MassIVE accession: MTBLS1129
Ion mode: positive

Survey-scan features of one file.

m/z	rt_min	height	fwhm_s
251.636	6.73	1.3e5	5
459.219	6.73	1.2e5	5
530.359	6.73	1.7e5	4
452.313	6.74	4.2e5	4
273.667	6.74	4.9e4	4
494.362	6.75	5.6e4	4
490.331	6.80	1.3e5	3
536.370	6.80	6.1e4	5
265.253	6.81	3.5e5	3
639.489	6.81	2.7e5	3
339.220	6.81	1.7e5	3
380.247	6.81	1.3e5	4
247.244	6.81	8.3e4	4
346.258	6.81	6.0e4	3
364.271	6.81	5.8e4	4
357.230	6.81	5.4e4	4
283.265	6.81	5.0e4	3
321.210	6.81	4.9e4	4
398.219	6.81	4.8e4	3
623.508	6.81	4.5e4	3
428.373	6.84	1.3e5	3
452.313	6.85	6.3e5	3
496.375	6.86	4.6e4	4
494.362	6.86	4.4e4	3
482.326	6.88	1.0e5	4
341.304	6.88	7.3e4	4
454.390	6.89	6.0e4	3
524.372	6.90	1.2e6	3
546.353	6.90	3.7e5	3
281.666	6.90	9.9e4	3
524.604	6.90	5.2e4	3
104.108	6.91	7.6e4	5
125.986	6.94	7.4e4	29
299.261	6.98	3.7e5	3
281.247	6.98	2.4e5	4
337.206	6.98	1.1e5	4
189.621	6.98	9.3e4	4
378.231	6.98	7.5e4	4
362.253	6.98	5.0e4	4
355.214	6.98	4.7e4	3
